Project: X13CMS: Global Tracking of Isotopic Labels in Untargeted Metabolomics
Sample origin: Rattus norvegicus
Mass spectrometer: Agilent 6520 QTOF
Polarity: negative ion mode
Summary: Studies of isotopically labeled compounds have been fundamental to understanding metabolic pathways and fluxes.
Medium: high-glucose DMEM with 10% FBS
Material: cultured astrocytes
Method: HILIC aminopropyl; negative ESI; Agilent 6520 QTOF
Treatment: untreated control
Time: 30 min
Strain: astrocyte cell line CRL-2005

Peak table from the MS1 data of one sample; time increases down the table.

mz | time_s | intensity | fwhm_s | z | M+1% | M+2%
1077.950 | 1066 | 5.9e3 | 94 | - | - | -
564.148 | 1066 | 5.2e3 | 75 | - | - | -
378.096 | 1066 | 4.1e3 | 52 | - | - | -
1059.966 | 1066 | 3.7e3 | 17 | - | - | -
1217.910 | 1066 | 3.7e3 | 53 | - | - | -
1229.932 | 1066 | 3.6e3 | 76 | - | - | -
826.987 | 1066 | 3.4e3 | 19 | - | - | -
1335.926 | 1066 | 3.2e3 | 9 | - | - | -
873.449 | 1066 | 3.0e3 | 59 | - | - | -
843.467 | 1066 | 3.0e3 | 55 | - | - | -
1119.946 | 1066 | 2.9e3 | 45 | - | - | -
1393.908 | 1066 | 2.7e3 | 21 | - | - | -
744.989 | 1066 | 2.5e3 | 21 | - | - | -
1435.912 | 1066 | 2.5e3 | 21 | - | - | -
931.927 | 1066 | 2.4e3 | 9 | - | - | -
912.948 | 1067 | 1.2e4 | 89 | - | - | -
376.099 | 1067 | 1.1e4 | 54 | - | - | -
789.942 | 1067 | 4.2e3 | 73 | - | - | -
1270.932 | 1067 | 3.7e3 | 63 | - | - | -
943.934 | 1067 | 3.4e3 | 7 | - | - | -
773.486 | 1067 | 3.1e3 | 117 | - | - | -
1440.867 | 1067 | 2.7e3 | 33 | - | - | -
982.925 | 1067 | 2.7e3 | 30 | - | - | -
1492.888 | 1067 | 2.3e3 | 8 | - | - | -
1334.911 | 1067 | 2.3e3 | 11 | - | - | -
1178.914 | 1067 | 2.3e3 | 9 | - | - | -
1125.953 | 1067 | 2.3e3 | 6 | - | - | -
773.992 | 1068 | 1.2e4 | 161 | - | - | -
880.985 | 1068 | 3.5e3 | 20 | - | - | -
1211.945 | 1068 | 3.1e3 | 12 | - | - | -
1381.911 | 1068 | 2.8e3 | 52 | - | - | -
1064.926 | 1068 | 2.7e3 | 50 | - | - | -
1411.899 | 1068 | 2.5e3 | 29 | 1 | 89 | -
831.952 | 1069 | 8.3e3 | 78 | - | - | -
953.947 | 1069 | 3.9e3 | 87 | - | - | -
833.954 | 1069 | 3.6e3 | 51 | - | - | -
837.987 | 1069 | 3.5e3 | 10 | - | - | -
1464.908 | 1069 | 2.9e3 | 48 | - | - | -
1346.934 | 1069 | 2.5e3 | 8 | - | - | -
939.979 | 1069 | 2.4e3 | 17 | - | - | -
1205.892 | 1069 | 2.4e3 | 12 | - | - | -
1201.457 | 1069 | 2.3e3 | 19 | - | - | -
989.985 | 1070 | 3.1e3 | 8 | - | - | -
1269.911 | 1070 | 3.0e3 | 13 | - | - | -
1037.453 | 1070 | 2.8e3 | 68 | 2 | 121 | -
1228.912 | 1070 | 2.7e3 | 17 | - | - | -
1271.429 | 1070 | 2.6e3 | 27 | - | - | -
1289.903 | 1070 | 2.6e3 | 6 | - | - | -
1136.907 | 1070 | 4.6e3 | 61 | - | - | -
942.925 | 1070 | 4.4e3 | 63 | - | - | -
1088.944 | 1070 | 3.2e3 | 13 | - | - | -
832.446 | 1070 | 3.1e3 | 54 | - | - | -
669.955 | 1070 | 3.1e3 | 10 | - | - | -
1340.913 | 1070 | 3.0e3 | 54 | 1 | 93 | -
1023.934 | 1070 | 2.9e3 | 33 | - | - | -
941.925 | 1070 | 2.8e3 | 38 | - | - | -
1328.894 | 1070 | 2.7e3 | 26 | - | - | -
1013.924 | 1070 | 2.7e3 | 20 | - | - | -
1096.901 | 1070 | 2.7e3 | 20 | - | - | -
1195.928 | 1070 | 2.3e3 | 9 | - | - | -
913.951 | 1071 | 7.9e3 | 84 | - | - | -
775.993 | 1071 | 3.7e3 | 49 | - | - | -
1134.912 | 1071 | 3.4e3 | 53 | - | - | -
949.970 | 1071 | 3.1e3 | 10 | - | - | -
996.448 | 1071 | 3.0e3 | 52 | - | - | -
955.451 | 1071 | 2.9e3 | 63 | 2 | 122 | -
1123.888 | 1071 | 2.7e3 | 20 | - | - | -
1187.936 | 1071 | 2.7e3 | 65 | - | - | -
1364.909 | 1071 | 2.6e3 | 14 | - | - | -
1294.920 | 1071 | 2.5e3 | 4 | - | - | -
831.449 | 1071 | 2.5e3 | 42 | - | - | -
984.976 | 1072 | 6.4e3 | 8 | - | - | -
1066.969 | 1072 | 5.0e3 | 21 | - | - | -
983.924 | 1072 | 4.1e3 | 62 | - | - | -
873.938 | 1072 | 3.7e3 | 64 | - | - | -
861.929 | 1072 | 3.6e3 | 17 | - | - | -
480.894 | 1072 | 3.3e3 | 8 | - | - | -
1013.908 | 1072 | 3.1e3 | 23 | - | - | -
859.929 | 1072 | 3.0e3 | 34 | - | - | -
743.983 | 1072 | 2.9e3 | 8 | - | - | -
1246.888 | 1072 | 2.8e3 | 36 | - | - | -
785.968 | 1072 | 2.6e3 | 5 | - | - | -
1252.915 | 1072 | 2.5e3 | 6 | - | - | -
1346.912 | 1072 | 2.5e3 | 8 | - | - | -
1235.889 | 1072 | 2.3e3 | 11 | - | - | -
1441.872 | 1072 | 2.3e3 | 9 | - | - | -
1206.927 | 1073 | 3.3e3 | 8 | - | - | -
900.924 | 1073 | 3.0e3 | 31 | - | - | -
1107.921 | 1073 | 3.0e3 | 41 | - | - | -
1130.942 | 1073 | 3.0e3 | 13 | - | - | -
1137.910 | 1073 | 2.7e3 | 16 | - | - | -
1105.929 | 1073 | 2.7e3 | 41 | - | - | -
1369.875 | 1073 | 2.6e3 | 28 | 1 | 117 | -
1107.433 | 1073 | 2.4e3 | 23 | - | - | -
791.936 | 1074 | 3.5e3 | 57 | - | - | -
1094.900 | 1074 | 3.1e3 | 49 | - | - | -
962.962 | 1074 | 3.0e3 | 18 | - | - | -
1183.948 | 1074 | 2.9e3 | 15 | - | - | -
914.945 | 1075 | 9.9e3 | 83 | - | - | -
970.908 | 1075 | 5.1e3 | 74 | - | - | -
